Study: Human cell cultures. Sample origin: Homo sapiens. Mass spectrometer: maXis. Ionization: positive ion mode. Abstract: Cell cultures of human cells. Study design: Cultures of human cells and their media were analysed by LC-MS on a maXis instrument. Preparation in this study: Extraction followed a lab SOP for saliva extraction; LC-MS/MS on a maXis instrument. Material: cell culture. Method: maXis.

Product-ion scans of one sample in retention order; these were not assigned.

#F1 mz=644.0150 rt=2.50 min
   ProductMz       Height
-------------------------
     644.016          100
     642.329           28
     625.381           11
     620.583            5
     614.615           13
     613.626           20
     613.265           25
     579.311           11
     564.225           16
     562.268            5
     545.943            8
     516.141           13
     457.280            5
     357.091            5
     344.832           18
     310.023           18
     289.141           14
     279.098           11
     217.082           10
     193.085           16
     189.085           21
     137.078           19

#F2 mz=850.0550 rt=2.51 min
   ProductMz       Height
-------------------------
     829.756            7
     809.014           21
     808.970           24
     808.002          100
     694.005            5
     675.975           19
     655.971            6
     635.959            9
     622.036            7
     617.843            5
     616.776            5
     584.943            5
     563.959           12
     545.955            6
     544.959            4
     543.972           11
     533.724            7
     519.972            6
     478.216            7
     473.942            7
     462.001            5
     455.979            5
     452.963           11
     449.992            5
     430.956            8
     420.783            6
     411.932            5
     405.842           13
     403.906            5
     345.981            6
     293.927            6
     291.945            5
     278.858            6
     274.091            6
     256.966            5
     245.947            6

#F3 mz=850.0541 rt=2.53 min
   ProductMz       Height
-------------------------
     850.043           26
     808.999           22
     807.996          100
     676.003            3
     656.679            5
     614.979            3
     603.654            6
     560.696            5
     543.962            3
     508.810            3
     494.834            3
     484.803            3
     471.967            3
     452.928            4
     431.964            4
     411.937            3
     379.026            3
     369.937            3
     319.942            5
     299.922            4
     286.094            5
     276.994            4
     224.987            6

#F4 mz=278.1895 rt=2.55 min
   ProductMz       Height
-------------------------
     278.188          100
     261.154            8
     256.969           18
     237.248           16
     233.159           12
     214.162            9
     179.119           18
     123.115           16
     120.081           25
     109.104           16
      97.102           19
      86.097           26

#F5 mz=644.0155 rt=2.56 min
   ProductMz       Height
-------------------------
     644.014          100
     602.030            5
     527.932            6
     521.765           15
     493.837           15
     355.871            8
     343.700           11
     341.163            3

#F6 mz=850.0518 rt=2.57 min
   ProductMz       Height
-------------------------
     810.003            6
     809.006           42
     807.998          100
     676.395            7
     675.989           33
     655.991            8
     655.956           10
     649.510           11
     635.985           14
     592.328            6
     575.747           10
     565.976            6
     563.985            8
     563.941            7
     561.968           11
     541.967            8
     471.118            8
     458.799            7
     452.946            6
     436.940            7
     388.783           11
     364.989            7
     359.950           10
     348.965            7
     347.991            6
     328.971           11
     317.931            7
     278.990            8
     246.918            6
     243.944           11
     235.982            7
     229.929           13
     221.946           10
     216.952            6
     211.944            8
     198.092            8

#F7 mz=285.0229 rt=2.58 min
   ProductMz       Height
-------------------------
     283.272           13
     267.266            4
     248.034            4
     236.119           14
     210.102           23
     157.017           37
     156.014          100
     109.103           21
     108.046           19

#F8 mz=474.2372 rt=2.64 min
   ProductMz       Height
-------------------------
     450.223           18
     393.238           21
     360.034           14
     346.974            4
     292.903           15
     276.056           16
     261.104           16
     260.111          100
     257.930           15
     225.850           15
     217.126           12
     216.126           34
     203.073           26
     159.071           21
     102.094           18

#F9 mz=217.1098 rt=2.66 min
   ProductMz       Height
-------------------------
     200.990           27
     199.097           34
     180.093           25
     175.090           32
     173.080          100
     170.055           39
     155.075           25
     131.970           40
     101.057           52

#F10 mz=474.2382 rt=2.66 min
   ProductMz       Height
-------------------------
     468.842           13
     459.295           32
     340.698            9
     314.870           24
     286.128            5
     273.063           35
     262.029            8
     261.115           23
     260.108          100
     236.945           21
     203.051           23
     131.081           26

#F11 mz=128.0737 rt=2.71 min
   ProductMz       Height
-------------------------
     128.072          100
     111.077           15

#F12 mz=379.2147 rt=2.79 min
   ProductMz       Height
-------------------------
     377.226            6
     363.259           15
     362.851           19
     357.711           13
     343.044           27
     289.084           13
     272.149           35
     262.892           35
     260.112           61
     257.105           15
     250.160           39
     245.157           28
     203.058           43
     202.106           43
     160.054           29
     126.057           38
     123.114          100

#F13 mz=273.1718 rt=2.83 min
   ProductMz       Height
-------------------------
     271.179           68
     257.066          100
     205.130           99
     195.128           25

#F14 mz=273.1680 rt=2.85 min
   ProductMz       Height
-------------------------
     273.166          100
     210.951           19
     209.931           20
     144.004           25
     129.099           27
     101.061           11
      86.101           38

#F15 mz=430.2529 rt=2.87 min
   ProductMz       Height
-------------------------
     421.892            6
     408.939           13
     388.088            7
     318.984           11
     309.875            7
     216.123          100
     205.120            9
     144.068            9
     103.095           10

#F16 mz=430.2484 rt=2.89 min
   ProductMz       Height
-------------------------
     430.244          100
     393.148           13
     218.130           10
     217.135           17
     216.133           23
     216.110           15
     159.064            3
     123.117           12
     102.094            4

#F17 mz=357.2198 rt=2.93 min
   ProductMz       Height
-------------------------
     357.217          100
     338.189           33
     324.222           17
     319.927            6
     316.348            6
     295.153           24
     276.895           14
     275.929           24
     270.879           22
     256.186           17
     255.923           20
     250.155           62
     235.991           21
     229.921           17
     228.123           18
     225.180           24
     216.120           62
     214.868           18
     202.106           35
     160.070           18
     148.937           10
     145.056           23
      84.885           17

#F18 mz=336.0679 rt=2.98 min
   ProductMz       Height
-------------------------
     336.070          100
     334.193           13
     317.853           14
     317.301           10
     264.888           17
     252.078            9
     203.109           12
     202.107            8
     199.017           19
     187.118           19
     123.119           11
     114.097           13

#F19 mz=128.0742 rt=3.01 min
   ProductMz       Height
-------------------------
     128.071          100
     128.049           14
     127.089           12
     127.039           24

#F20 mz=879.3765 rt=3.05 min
   ProductMz       Height
-------------------------
     879.368           49
     869.362           62
     868.901           41
     868.854          100
     868.354           65
     859.383           54
     833.838           50
     785.290           51
     692.789           33
     622.039           39
     596.918           32
     573.265           31
     553.825           39
     476.187           39
     467.001           31
     440.182           35
     424.143           30
     418.191           52
     415.990           31
     373.054           39
     371.109           52
     341.110           31
     333.157           44
     330.178           35
     318.171           31
     297.113           29
     289.148           61
     260.089           30
     242.068           34
     227.068           35
     199.067           37
     181.094           36
     176.110           30
     171.117           49
     118.087           33
      84.047           30

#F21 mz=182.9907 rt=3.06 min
   ProductMz       Height
-------------------------
     180.857           22
     179.980           39
     177.977           23
     165.119           13
     164.139           25
     160.047           34
     159.974           42
     158.966           25
     156.138          100
     142.960           27
     141.963           64
     126.104           24
     123.084           46
     110.059           31

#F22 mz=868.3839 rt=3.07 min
   ProductMz       Height
-------------------------
     841.319           29
     823.317           21
     815.337           20
     810.347           22
     800.824           26
     781.332           23
     769.299           23
     752.827           23
     657.978           24
     619.114           21
     573.264           29
     570.239           29
     519.250           24
     505.186           22
     505.153           44
     504.154           60
     454.196           24
     435.239           37
     378.737           29
     371.115           25
     354.171           29
     325.119           26
     289.151           28
     284.087          100
     257.073           29
     256.907           24
     245.071           27
     242.080           22
     238.077           24
     232.092           20
     215.149           27
     176.111           21
     175.104           50
     172.071           21
     126.056           31
     102.061           39

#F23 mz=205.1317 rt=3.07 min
   ProductMz       Height
-------------------------
     205.128          100
     203.046            4
     187.099           15
     178.146            9
     178.123           10
     135.117           10

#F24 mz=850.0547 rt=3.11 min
   ProductMz       Height
-------------------------
     850.063           22
     842.573           10
     808.996           28
     808.006          100
     696.054            6
     681.389            8
     676.006           15
     675.975           13
     657.824           10
     639.251           11
     627.986            8
     622.973            6
     596.083            7
     585.240            9
     563.980            9
     547.111            6
     543.964           14
     534.730            7
     520.826            6
     482.982            7
     479.804            6
     465.761            7
     433.916            7
     408.811            6
     404.244            8
     370.864            7
     350.975            9
     340.869            6
     319.930            7
     317.929            6
     248.919            9
     236.965            8
     226.997            5
     175.983            8
     153.114            8
      86.068            9

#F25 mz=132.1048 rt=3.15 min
   ProductMz       Height
-------------------------
     132.101          100
     113.970            6
     102.146            3
     100.442            1
     100.253            1
      99.514           16
      90.510            7
      86.099           24

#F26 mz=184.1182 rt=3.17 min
   ProductMz       Height
-------------------------
     184.116          100
     179.977           58
     179.102           22
     178.979           24
     177.973            9
     167.101           28
     161.970           38
     161.102           91
     159.968           15
     156.138           41
     148.971           28
     144.102           25
     143.956           46
     143.089           46
     141.958           40
     125.992           37
     123.082           68
     114.954           51
     113.024            7
     112.078           28
      84.962           20

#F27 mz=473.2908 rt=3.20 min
   ProductMz       Height
-------------------------
     471.372           34
     466.772           21
     330.832           21
     302.194           37
     257.924           30
     164.921           35
     142.046           49
     102.091          100

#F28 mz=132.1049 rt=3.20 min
   ProductMz       Height
-------------------------
      87.096           27
      86.097          100

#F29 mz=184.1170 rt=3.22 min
   ProductMz       Height
-------------------------
     179.102           18
     178.984            4
     167.070           18
     165.079           31
     163.103           12
     162.089           11
     161.970           42
     161.147           28
     161.098          100
     160.971           12
     159.969           36
     159.000           12
     157.146           19
     156.138           48
     148.981           21
     143.959           70
     141.963           68
     140.997           15
     127.090           26
     123.121           23
     123.083           13
     117.981           16
     109.107           21
      95.017            3
      92.950           17

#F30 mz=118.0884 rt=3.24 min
   ProductMz       Height
-------------------------
     118.123           17
     118.087          100
     118.063           11
     117.710            2
